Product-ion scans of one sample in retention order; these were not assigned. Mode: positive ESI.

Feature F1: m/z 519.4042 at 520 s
No.	m/z	int
1	184.8936	219
2	213.1495	176
3	221.1051	159
4	235.2130	229
5	262.1816	147
6	277.2213	151
7	298.3296	172
8	365.1549	185
9	430.3684	155
10	459.3835	146
11	480.2582	193
12	517.3553	166
13	517.4189	972
14	519.4030	1000

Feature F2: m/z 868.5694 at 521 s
No.	m/z	int
1	121.0995	58
2	184.0723	54
3	504.3078	44
4	506.3369	114
5	507.3353	64
6	526.2934	47
7	584.2997	934
8	585.2246	60
9	585.3005	251
10	586.2504	58
11	586.3214	105
12	865.6296	47
13	866.5543	456
14	868.5678	1000

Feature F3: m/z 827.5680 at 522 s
No.	m/z	int
1	148.0062	367
2	184.0733	272
3	253.1888	100
4	379.2975	241
5	504.3170	527
6	505.3152	291
7	506.3152	131
8	528.3124	1000
9	529.3176	313
10	530.3145	159
11	546.3179	151
12	823.5381	133
13	824.5321	135
14	825.5449	110

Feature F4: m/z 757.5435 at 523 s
No.	m/z	int
1	126.0280	11
2	159.1227	14
3	175.1462	11
4	184.0755	425
5	185.0703	13
6	203.1875	11
7	215.1893	12
8	227.2064	11
9	250.1167	14
10	365.1354	11
11	486.2609	13
12	506.3188	29
13	755.5927	16
14	757.5435	1000

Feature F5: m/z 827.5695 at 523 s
No.	m/z	int
1	148.0064	379
2	184.0773	202
3	250.1107	64
4	379.2965	135
5	380.3013	99
6	504.3142	395
7	505.3192	234
8	506.3223	101
9	528.3137	1000
10	529.3170	345
11	530.3093	97
12	546.3258	137
13	823.5192	80
14	824.5318	94

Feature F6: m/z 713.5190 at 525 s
No.	m/z	int
1	161.1029	9
2	176.1478	13
3	239.1293	9
4	265.1035	9
5	335.2258	8
6	349.1580	9
7	506.4399	8
8	515.4128	14
9	532.2346	9
10	559.3768	10
11	696.6556	9
12	711.5219	12
13	711.5754	11
14	713.5166	1000

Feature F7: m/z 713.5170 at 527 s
No.	m/z	int
1	158.9623	57
2	228.2012	61
3	264.2657	43
4	317.2385	39
5	377.2992	36
6	459.3708	36
7	508.2995	41
8	528.4774	51
9	545.1957	39
10	654.4667	36
11	684.6472	42
12	710.5309	44
13	711.4904	64
14	713.5195	1000

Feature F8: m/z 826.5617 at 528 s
No.	m/z	int
1	148.0056	340
2	379.2990	103
3	504.3131	347
4	505.3165	141
5	506.3216	59
6	528.3104	1000
7	529.3122	334
8	530.3086	96
9	546.3194	177
10	547.3256	66
11	568.3067	70
12	822.5303	77
13	823.5345	76
14	826.5673	125

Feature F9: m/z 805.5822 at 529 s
No.	m/z	int
1	126.0243	128
2	148.0058	77
3	184.0745	398
4	201.1611	63
5	215.1815	124
6	243.2130	87
7	250.1099	100
8	381.3137	254
9	382.3111	78
10	506.3274	1000
11	507.3307	393
12	508.3271	97
13	529.3168	149
14	530.3114	125

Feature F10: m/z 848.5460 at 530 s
No.	m/z	int
1	148.0059	360
2	526.2954	640
3	527.2966	248
4	528.2929	94
5	544.3053	301
6	545.3098	159
7	546.3090	68
8	562.3199	119
9	563.3184	67
10	568.3002	564
11	569.3091	163
12	721.5721	77
13	846.5878	179
14	848.5461	1000

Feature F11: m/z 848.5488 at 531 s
No.	m/z	int
1	148.0060	338
2	150.0001	49
3	526.2955	454
4	527.2985	129
5	528.2989	81
6	544.3015	233
7	545.3080	107
8	562.3177	103
9	563.3231	59
10	568.3029	551
11	569.3093	181
12	721.5776	51
13	846.5884	125
14	848.5449	1000

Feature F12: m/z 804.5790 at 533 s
No.	m/z	int
1	126.0265	109
2	135.1187	81
3	148.0070	122
4	184.0749	273
5	229.1941	92
6	243.2149	95
7	250.1156	83
8	370.2062	87
9	381.3145	224
10	506.3292	1000
11	507.3304	327
12	508.3240	98
13	528.3152	252
14	529.3129	153

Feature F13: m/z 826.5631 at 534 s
No.	m/z	int
1	148.0061	388
2	149.0078	33
3	379.2962	45
4	504.3113	115
5	505.3251	51
6	528.3084	1000
7	529.3131	348
8	530.3067	85
9	546.3229	212
10	547.3277	83
11	564.3310	36
12	701.5496	38
13	823.5342	38
14	826.5598	137

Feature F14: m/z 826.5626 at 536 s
No.	m/z	int
1	148.0058	380
2	150.0018	30
3	379.3017	31
4	504.3109	96
5	505.3199	39
6	528.3107	1000
7	529.3157	333
8	530.3109	80
9	546.3177	201
10	547.3234	44
11	564.3357	54
12	701.5467	51
13	823.5353	34
14	826.5566	126

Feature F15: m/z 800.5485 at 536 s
No.	m/z	int
1	148.0058	406
2	184.0750	778
3	215.1788	83
4	250.1127	75
5	264.1249	68
6	381.3162	172
7	506.3269	841
8	507.3299	86
9	528.3117	1000
10	529.3066	305
11	546.3218	200
12	547.3156	67
13	675.5319	66
14	800.5468	102

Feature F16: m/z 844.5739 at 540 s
No.	m/z	int
1	148.0044	448
2	184.0674	81
3	400.2946	78
4	526.2918	1000
5	527.2943	199
6	528.2928	143
7	544.3087	730
8	545.3078	267
9	546.3223	105
10	562.3143	245
11	563.3166	81
12	568.3075	892
13	569.2961	173
14	828.5752	105

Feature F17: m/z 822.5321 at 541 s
No.	m/z	int
1	148.0065	360
2	184.0766	64
3	227.1979	74
4	504.3167	271
5	505.3160	69
6	506.3352	75
7	528.3102	1000
8	529.3080	145
9	546.3184	216
10	564.3320	89
11	568.3047	171
12	569.3060	61
13	701.5477	93
14	822.5303	321

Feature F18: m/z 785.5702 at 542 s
No.	m/z	int
1	146.9797	26
2	148.0055	42
3	184.0232	29
4	184.0753	514
5	185.0825	30
6	227.1905	21
7	486.2599	26
8	506.3323	78
9	528.3159	19
10	782.1839	27
11	783.1788	19
12	783.4969	20
13	783.5844	21
14	785.5732	1000

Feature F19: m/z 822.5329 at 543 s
No.	m/z	int
1	148.0071	435
2	379.2850	68
3	504.2985	182
4	505.3172	108
5	506.3377	79
6	528.3112	1000
7	529.3146	117
8	544.3006	60
9	546.3227	213
10	564.3414	63
11	568.3056	234
12	569.3170	64
13	570.3170	52
14	822.5285	338

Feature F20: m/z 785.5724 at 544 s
No.	m/z	int
1	148.0036	50
2	184.0403	51
3	184.0749	769
4	243.2075	32
5	250.1197	33
6	381.3176	37
7	486.2740	45
8	506.3362	89
9	507.3298	82
10	528.3082	47
11	782.4780	33
12	783.2015	44
13	783.5052	41
14	785.5768	1000

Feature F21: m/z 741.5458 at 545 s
No.	m/z	int
1	107.0876	18
2	113.0775	19
3	163.0943	18
4	221.1303	23
5	227.2071	36
6	229.1851	18
7	239.0947	20
8	433.2975	22
9	464.2916	22
10	606.4918	19
11	704.5731	20
12	739.5458	36
13	739.6277	18
14	741.5476	1000

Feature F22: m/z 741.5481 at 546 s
No.	m/z	int
1	142.9442	14
2	253.8931	15
3	325.2653	16
4	464.2881	15
5	695.5132	16
6	737.5665	17
7	739.5159	42
8	741.5485	1000

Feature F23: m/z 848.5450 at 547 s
No.	m/z	int
1	148.0069	139
2	150.0025	24
3	526.2945	161
4	527.2766	40
5	527.3103	51
6	528.2928	39
7	544.2823	40
8	544.3129	58
9	562.3149	68
10	568.3016	509
11	569.3066	207
12	570.2859	66
13	846.5829	49
14	848.5490	1000

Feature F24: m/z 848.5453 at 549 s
No.	m/z	int
1	148.0075	211
2	526.2927	174
3	527.2993	90
4	528.2855	51
5	544.3002	86
6	545.2738	32
7	545.3149	39
8	562.3214	50
9	563.3121	53
10	568.3029	573
11	569.3048	196
12	570.2879	37
13	846.5847	63
14	848.5442	1000

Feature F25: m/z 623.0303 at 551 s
No.	m/z	int
1	211.0962	130
2	331.9529	120
3	393.9686	238
4	413.9782	148
5	415.9597	161
6	455.9890	210
7	475.9891	279
8	477.9831	306
9	540.0079	1000
10	558.0098	337
11	619.4828	124
12	621.4604	184
13	621.5163	129
14	623.0356	899

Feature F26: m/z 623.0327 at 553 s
No.	m/z	int
1	331.9392	127
2	351.9555	199
3	393.9759	259
4	413.9794	173
5	415.9770	123
6	455.9803	164
7	457.9763	162
8	475.9915	169
9	477.9891	273
10	540.0059	1000
11	558.0145	252
12	619.5083	135
13	621.4564	133
14	623.0311	610

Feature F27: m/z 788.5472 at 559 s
No.	m/z	int
1	148.0064	534
2	184.0760	1000
3	506.3351	93
4	508.2538	72
5	528.2218	70
6	528.3074	702
7	529.3038	265
8	530.3029	82
9	546.3223	146
10	560.4880	97
11	663.5265	71
12	785.5928	121
13	786.5677	122
14	788.5505	219

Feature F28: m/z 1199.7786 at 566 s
No.	m/z	int
1	203.1425	40
2	785.3564	53
3	1197.7426	90
4	1199.7759	1000

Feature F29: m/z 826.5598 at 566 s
No.	m/z	int
1	148.0060	378
2	528.3032	1000
3	529.2992	186
4	530.3011	77
5	546.3225	170
6	562.2957	66
7	564.3282	79
8	568.3183	168
9	569.2673	87
10	822.5308	106
11	823.5391	119
12	824.4230	68
13	824.5342	353
14	826.5654	179

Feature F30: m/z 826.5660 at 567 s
No.	m/z	int
1	148.0052	796
2	528.3120	1000
3	529.3121	433
4	530.3173	154
5	546.3270	192
6	562.3107	190
7	566.2795	86
8	568.3047	285
9	569.3096	126
10	822.5327	80
11	823.5442	158
12	824.4943	109
13	824.5492	282
14	826.5674	125

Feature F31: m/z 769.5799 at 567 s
No.	m/z	int
1	158.9792	41
2	184.0493	87
3	184.0791	199
4	201.1697	46
5	226.9505	52
6	264.2635	54
7	289.1338	55
8	388.3600	49
9	506.3303	41
10	766.5746	85
11	767.1325	42
12	767.4517	42
13	767.5867	65
14	769.5801	1000

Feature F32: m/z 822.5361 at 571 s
No.	m/z	int
1	148.0064	199
2	264.2690	137
3	504.3200	132
4	526.2959	161
5	527.3076	99
6	528.3043	320
7	529.3142	127
8	544.2994	103
9	562.3290	97
10	566.2958	170
11	568.3024	605
12	569.2837	215
13	569.3113	184
14	822.5245	1000

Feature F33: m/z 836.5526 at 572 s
No.	m/z	int
1	158.9512	112
2	158.9695	122
3	226.9433	171
4	272.1412	71
5	568.2313	108
6	568.3017	391
7	569.2850	222
8	569.3176	224
9	570.2937	72
10	584.3076	78
11	604.5155	111
12	779.5837	91
13	833.6339	102
14	836.5525	1000

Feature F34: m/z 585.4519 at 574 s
No.	m/z	int
1	226.9559	49
2	247.0867	54
3	264.2721	151
4	330.1485	52
5	473.3754	48
6	529.3737	115
7	541.4939	54
8	583.4772	87
9	585.4540	1000

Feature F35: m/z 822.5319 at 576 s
No.	m/z	int
1	148.0040	610
2	216.9221	172
3	221.0932	140
4	237.0994	173
5	319.1581	143
6	506.3307	207
7	526.2783	253
8	527.3048	146
9	528.2905	354
10	528.3196	431
11	544.3043	240
12	546.3212	310
13	568.2969	1000
14	569.2858	363

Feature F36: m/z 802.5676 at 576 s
No.	m/z	int
1	109.1047	76
2	148.0062	568
3	150.0074	83
4	184.0724	167
5	185.0786	70
6	226.9516	204
7	337.1963	77
8	380.1590	82
9	506.3208	115
10	528.1936	91
11	528.3152	1000
12	529.3137	384
13	530.3052	155
14	562.3118	128

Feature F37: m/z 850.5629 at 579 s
No.	m/z	int
1	148.0046	59
2	158.9683	78
3	184.0674	76
4	526.2444	58
5	527.3072	70
6	566.2750	158
7	568.3060	966
8	569.2261	93
9	569.3107	394
10	570.2419	64
11	570.3090	98
12	848.4223	83
13	848.5478	1000
14	850.5667	963

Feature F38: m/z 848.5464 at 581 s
No.	m/z	int
1	148.0055	221
2	149.0061	66
3	154.0591	64
4	526.2981	117
5	527.2795	117
6	544.2761	86
7	545.3170	70
8	566.2908	117
9	568.3043	760
10	569.2961	179
11	673.3318	63
12	683.5308	76
13	787.6595	72
14	848.5439	1000

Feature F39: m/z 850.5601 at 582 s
No.	m/z	int
1	143.1062	56
2	226.9548	72
3	373.2202	65
4	528.3029	80
5	566.2300	69
6	566.2876	188
7	568.1924	54
8	568.3024	636
9	569.3057	242
10	570.3102	119
11	848.3729	57
12	848.5416	696
13	848.6783	70
14	850.5578	1000

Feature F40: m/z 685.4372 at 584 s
No.	m/z	int
1	683.5286	17
2	685.4357	1000

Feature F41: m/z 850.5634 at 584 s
No.	m/z	int
1	141.0653	56
2	158.9587	69
3	226.9593	70
4	566.2364	64
5	566.2864	76
6	567.2952	129
7	568.2979	690
8	569.3046	199
9	570.3073	81
10	686.4437	61
11	848.5126	508
12	848.5467	619
13	848.6396	107
14	850.5562	1000

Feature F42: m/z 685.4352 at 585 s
No.	m/z	int
1	685.4356	1000

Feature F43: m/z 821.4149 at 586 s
No.	m/z	int
1	148.0046	31
2	158.1952	25
3	158.9702	23
4	526.2972	43
5	568.2241	20
6	568.2993	59
7	569.3246	31
8	685.4354	1000
9	686.2984	21
10	686.4434	395
11	687.4426	101
12	688.4566	29
13	726.4492	40

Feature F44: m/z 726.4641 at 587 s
No.	m/z	int
1	685.4351	1000
2	686.4379	445
3	687.4395	116

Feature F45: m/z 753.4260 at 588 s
No.	m/z	int
1	226.9564	47
2	264.2818	51
3	495.2526	61
4	551.3282	96
5	607.3907	50
6	615.4556	63
7	615.5009	140
8	616.4651	48
9	616.5132	55
10	685.4375	1000
11	686.4340	472
12	687.4448	193
13	749.5871	50
14	751.5562	47

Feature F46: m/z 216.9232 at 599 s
No.	m/z	int
1	168.0821	170
2	175.1169	45
3	198.1293	1000
4	199.1314	177

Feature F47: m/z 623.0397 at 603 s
No.	m/z	int
1	158.9682	127
2	168.0152	195
3	204.9121	151
4	218.9295	212
5	226.9474	178
6	333.9463	155
7	539.9955	441
8	558.0222	200
9	581.4166	126
10	597.6464	126
11	619.5286	219
12	621.4339	222
13	623.0380	1000

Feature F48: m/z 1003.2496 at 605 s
No.	m/z	int
1	167.0590	106
2	226.9510	111
3	299.0742	129
4	301.0459	85
5	337.1055	159
6	338.1034	126
7	355.0655	108
8	356.0727	115
9	359.0213	108
10	360.0303	83
11	371.0929	130
12	866.5406	294
13	867.5481	114
14	1003.2513	1000

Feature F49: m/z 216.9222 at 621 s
No.	m/z	int
1	156.0808	71
2	167.0746	45
3	168.0604	64
4	168.0807	183
5	169.0870	70
6	183.1038	76
7	198.1293	1000
8	199.0936	40
9	199.1304	123
10	200.1275	39

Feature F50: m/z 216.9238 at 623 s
No.	m/z	int
1	146.0589	38
2	168.0821	70
3	169.0914	39
4	170.0956	70
5	198.1290	1000
6	199.1353	187

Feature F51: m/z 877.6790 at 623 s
No.	m/z	int
1	158.9670	92
2	226.9254	68
3	226.9588	48
4	321.2285	81
5	363.2774	47
6	621.5257	52
7	643.5255	49
8	669.5228	57
9	806.6003	49
10	810.5181	48
11	810.5637	56
12	875.7111	65
13	877.6735	1000

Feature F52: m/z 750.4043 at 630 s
No.	m/z	int
1	158.9584	70
2	617.4385	90
3	617.5244	73
4	681.5629	75
5	709.2225	110
6	709.2828	82
7	709.3873	1000
8	710.2899	67
9	710.3897	536
10	711.2974	121
11	711.3747	466
12	712.3812	327
13	747.6049	67
14	748.5591	64

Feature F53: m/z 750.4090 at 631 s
No.	m/z	int
1	226.9533	46
2	616.5720	86
3	617.5094	45
4	617.5642	39
5	693.3482	51
6	709.2308	94
7	709.3776	1000
8	710.3754	477
9	711.3841	433
10	712.3357	76
11	712.4139	55
12	713.3218	44
13	747.5614	42
14	750.4165	69

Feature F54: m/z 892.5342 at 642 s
No.	m/z	int
1	158.9668	93
2	226.9428	55
3	568.3047	145
4	569.3080	50
5	821.6442	63
6	822.5355	80
7	822.6155	46
8	823.4907	73
9	823.5323	88
10	824.5464	1000
11	825.4766	99
12	825.5339	334
13	826.5566	142
14	827.5573	136

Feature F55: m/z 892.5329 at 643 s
No.	m/z	int
1	158.9696	67
2	216.9258	59
3	318.9926	54
4	568.3002	275
5	569.2986	71
6	668.6074	57
7	822.5098	130
8	823.5737	61
9	824.3436	81
10	824.5537	1000
11	825.4433	110
12	825.5529	737
13	826.4094	67
14	826.5370	203

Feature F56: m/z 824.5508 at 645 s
No.	m/z	int
1	216.9220	42
2	304.1050	29
3	474.0216	31
4	528.2934	31
5	528.3152	36
6	566.2920	47
7	568.2997	683
8	569.2686	150
9	569.3142	199
10	570.3013	57
11	821.6431	37
12	822.5273	53
13	822.6682	38
14	824.5471	1000

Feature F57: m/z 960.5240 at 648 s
No.	m/z	int
1	226.9573	176
2	568.3024	214
3	569.3035	52
4	634.2128	45
5	822.4772	77
6	822.5204	59
7	824.3414	45
8	824.4099	85
9	824.5474	1000
10	825.4100	51
11	825.5195	447
12	825.5574	442
13	826.4863	84
14	826.5635	212

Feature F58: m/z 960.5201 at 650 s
No.	m/z	int
1	158.9338	43
2	158.9689	102
3	226.9532	149
4	264.2763	69
5	568.2140	44
6	568.3002	198
7	569.2972	82
8	822.5257	102
9	824.4101	72
10	824.5572	1000
11	825.5441	333
12	826.4305	84
13	826.5596	176
14	956.7145	43

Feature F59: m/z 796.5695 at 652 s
No.	m/z	int
1	158.9755	61
2	162.9963	45
3	184.0688	47
4	235.0983	46
5	544.0402	47
6	658.5108	65
7	660.5974	1000
8	661.5252	146
9	661.5806	275
10	661.6050	305
11	662.5788	98
12	727.4816	73

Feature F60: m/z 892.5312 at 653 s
No.	m/z	int
1	158.9684	58
2	226.9521	102
3	568.1937	35
4	568.2917	191
5	569.2808	72
6	570.3176	41
7	660.5992	92
8	822.4899	61
9	824.5442	1000
10	825.0917	32
11	825.4055	33
12	825.5507	497
13	826.5421	193
14	827.5668	34

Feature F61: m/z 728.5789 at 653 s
No.	m/z	int
1	426.3335	29
2	660.4434	65
3	660.4968	133
4	660.5882	1000
5	661.3702	33
6	661.4222	36
7	661.6024	495
8	662.5968	140
9	682.5573	30
10	683.5708	27
11	685.4323	99
12	686.3667	34
13	686.4338	34
14	687.4362	26

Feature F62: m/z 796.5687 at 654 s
No.	m/z	int
1	660.4218	63
2	660.5229	203
3	660.5938	1000
4	661.3724	28
5	661.4138	35
6	661.5891	419
7	662.6007	113
8	727.4909	52
9	729.5671	31

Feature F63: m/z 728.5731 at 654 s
No.	m/z	int
1	337.1055	27
2	657.5968	32
3	660.2960	26
4	660.4191	33
5	660.5905	1000
6	661.4689	63
7	661.5935	568
8	662.5327	32
9	662.5919	155
10	663.5939	39
11	682.5742	37
12	685.4108	55
13	686.4378	56
14	725.5917	30

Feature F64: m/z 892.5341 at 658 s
No.	m/z	int
1	158.9686	58
2	226.9299	56
3	226.9542	109
4	285.0204	33
5	568.2331	57
6	568.3038	223
7	569.2938	85
8	660.5934	68
9	822.5366	37
10	824.3973	103
11	824.5432	1000
12	825.3708	45
13	825.5519	535
14	826.5358	198

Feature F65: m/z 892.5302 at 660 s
No.	m/z	int
1	158.9675	39
2	226.9553	46
3	568.2990	127
4	569.2686	81
5	569.3145	72
6	570.3029	51
7	660.5723	39
8	822.5301	48
9	824.2797	42
10	824.5463	1000
11	825.1833	35
12	825.5532	543
13	826.5361	161
14	827.5583	52

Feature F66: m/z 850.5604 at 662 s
No.	m/z	int
1	226.9366	50
2	486.0442	46
3	507.2717	49
4	566.2935	53
5	568.3068	86
6	848.5073	110
7	848.5610	114
8	850.5638	1000

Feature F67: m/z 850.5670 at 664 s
No.	m/z	int
1	151.0722	60
2	201.0129	60
3	226.9514	59
4	239.1026	53
5	327.2253	60
6	410.9497	63
7	568.2767	59
8	568.3184	76
9	569.3041	55
10	647.5052	52
11	783.6096	52
12	848.4463	86
13	848.5410	301
14	850.5604	1000

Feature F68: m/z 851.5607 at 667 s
No.	m/z	int
1	216.9219	113
2	226.9525	182
3	568.2632	82
4	568.3071	383
5	569.2755	101
6	569.3223	139
7	788.0303	80
8	848.4814	132
9	848.5341	276
10	849.5602	222
11	851.5634	1000

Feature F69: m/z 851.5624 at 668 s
No.	m/z	int
1	226.9556	160
2	301.2138	95
3	566.2850	219
4	568.1810	97
5	568.3150	1000
6	569.2242	146
7	569.3212	382
8	570.2748	142
9	571.3031	184
10	806.9895	97
11	848.4652	115
12	848.5583	287
13	849.5199	234
14	851.5735	774

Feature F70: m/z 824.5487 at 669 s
No.	m/z	int
1	528.3164	14
2	568.1276	19
3	568.1636	27
4	568.3053	673
5	569.3048	202
6	570.1896	14
7	570.3142	44
8	822.5284	22
9	824.5474	1000

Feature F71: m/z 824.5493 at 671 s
No.	m/z	int
1	528.3077	13
2	568.1614	16
3	568.3051	638
4	569.3115	204
5	570.3109	108
6	571.2935	18
7	822.5316	17
8	824.5492	1000

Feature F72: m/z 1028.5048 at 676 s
No.	m/z	int
1	158.9622	114
2	175.0328	64
3	568.2897	77
4	568.3267	71
5	824.3029	100
6	824.3636	109
7	824.5441	1000
8	825.5395	765
9	826.4228	64
10	826.5593	250
11	826.6893	64
12	827.5391	66
13	827.5859	71
14	892.5081	89

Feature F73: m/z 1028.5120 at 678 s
No.	m/z	int
1	158.9711	48
2	175.0376	47
3	226.9565	106
4	365.1366	96
5	568.3106	203
6	824.3102	69
7	824.5430	1000
8	825.3998	62
9	825.4376	62
10	825.5430	531
11	826.5496	242
12	827.5316	98
13	892.5453	62
14	894.5488	47

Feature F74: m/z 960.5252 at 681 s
No.	m/z	int
1	226.9465	48
2	276.9395	26
3	568.2575	64
4	568.3061	228
5	569.3032	85
6	823.9824	24
7	824.3625	77
8	824.5472	1000
9	825.5499	714
10	826.3994	32
11	826.5490	251
12	827.5708	50
13	956.7628	26
14	958.8424	35

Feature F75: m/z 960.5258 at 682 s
No.	m/z	int
1	131.0104	25
2	298.0214	29
3	527.9083	22
4	568.3112	155
5	569.3099	69
6	570.3173	22
7	824.3243	47
8	824.3648	55
9	824.5486	1000
10	825.5517	524
11	826.3773	26
12	826.5582	146
13	827.5325	64
14	956.7418	24

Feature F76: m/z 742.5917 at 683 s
No.	m/z	int
1	344.2102	50
2	670.6166	93
3	671.6012	150
4	673.6055	53
5	674.4924	145
6	674.6035	1000
7	674.7183	53
8	675.6078	526
9	676.6198	326

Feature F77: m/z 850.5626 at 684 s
No.	m/z	int
1	158.9589	49
2	245.9949	46
3	568.3042	682
4	569.2147	79
5	569.3073	281
6	570.2963	147
7	848.5540	233
8	850.5543	1000

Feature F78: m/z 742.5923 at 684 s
No.	m/z	int
1	299.0680	33
2	461.2199	33
3	670.6176	155
4	671.5407	51
5	671.6099	184
6	672.5820	35
7	674.3494	35
8	674.4043	54
9	674.6045	1000
10	675.5444	237
11	675.6022	509
12	676.5240	35
13	676.5728	83
14	676.6234	122

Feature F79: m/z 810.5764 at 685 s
No.	m/z	int
1	142.9391	50
2	146.9845	99
3	226.9518	76
4	605.5317	52
5	670.5881	94
6	670.6244	92
7	671.6006	189
8	674.4746	98
9	674.6003	1000
10	675.5508	172
11	675.6099	562
12	676.5946	115
13	677.6304	76
14	683.6300	52

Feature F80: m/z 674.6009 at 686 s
No.	m/z	int
1	605.5703	52
2	671.5229	62
3	671.6031	233
4	672.6105	78
5	674.6054	1000

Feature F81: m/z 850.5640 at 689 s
No.	m/z	int
1	158.9637	64
2	226.9549	49
3	295.0938	37
4	567.8755	37
5	568.1852	62
6	568.3061	752
7	569.2590	93
8	569.3083	245
9	570.2838	53
10	571.2875	32
11	848.4079	65
12	848.4733	32
13	848.5625	92
14	850.5641	1000

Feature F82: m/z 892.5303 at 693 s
No.	m/z	int
1	568.1676	27
2	568.2936	152
3	569.3167	74
4	824.3312	24
5	824.5449	1000
6	825.3259	32
7	825.5431	415
8	826.5515	171
9	827.5258	42

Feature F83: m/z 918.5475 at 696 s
No.	m/z	int
1	158.9715	56
2	226.9528	76
3	227.9557	55
4	568.2925	134
5	569.2932	62
6	848.5352	80
7	849.5455	47
8	850.2163	48
9	850.3651	71
10	850.4435	146
11	850.5636	1000
12	851.4878	84
13	851.5797	519
14	852.5699	266

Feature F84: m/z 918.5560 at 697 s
No.	m/z	int
1	158.9686	114
2	226.9599	107
3	568.2791	119
4	568.3130	142
5	569.3144	85
6	848.5551	96
7	849.5386	65
8	850.4337	94
9	850.5633	1000
10	851.5730	705
11	852.4902	65
12	852.5682	310
13	853.5618	151
14	855.7864	48

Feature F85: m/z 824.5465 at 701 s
No.	m/z	int
1	568.1652	19
2	568.3046	613
3	569.3066	176
4	570.2833	62
5	570.3082	58
6	822.5344	16
7	824.5453	1000

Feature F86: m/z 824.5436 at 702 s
No.	m/z	int
1	528.3022	25
2	568.1509	16
3	568.3020	652
4	569.3043	204
5	570.2198	18
6	570.3036	60
7	571.3019	14
8	822.4992	21
9	824.5440	1000

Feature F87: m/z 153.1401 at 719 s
No.	m/z	int
1	96.0887	116
2	98.0836	56
3	107.0785	55
4	111.1219	48
5	125.1088	82
6	153.1410	1000

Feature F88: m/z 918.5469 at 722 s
No.	m/z	int
1	226.9596	33
2	568.2512	34
3	568.3047	200
4	569.3113	77
5	848.5597	38
6	850.4324	87
7	850.5608	1000
8	851.4729	88
9	851.5616	454
10	852.5657	174
11	853.5758	42
12	918.5396	20

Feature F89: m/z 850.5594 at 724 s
No.	m/z	int
1	568.3069	685
2	569.3032	191
3	570.3049	71
4	848.5573	44
5	850.5583	1000

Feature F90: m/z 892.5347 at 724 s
No.	m/z	int
1	226.9506	36
2	568.1636	21
3	568.3026	159
4	569.3009	65
5	688.6206	36
6	824.2556	29
7	824.5455	1000
8	825.3192	24
9	825.5506	597
10	826.5446	260
11	827.4764	21
12	827.5353	26

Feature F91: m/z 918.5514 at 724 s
No.	m/z	int
1	226.9481	26
2	568.3034	166
3	569.2620	24
4	569.3090	48
5	570.3027	20
6	848.5601	46
7	849.5507	43
8	850.3827	40
9	850.5609	1000
10	851.4099	29
11	851.5671	435
12	851.6818	21
13	852.5785	123
14	853.5799	72

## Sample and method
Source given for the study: animalia
Instrument: maXis
Preparation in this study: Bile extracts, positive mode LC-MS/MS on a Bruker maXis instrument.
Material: bile
Method: positive mode LC-MS/MS, maXis
Dataset: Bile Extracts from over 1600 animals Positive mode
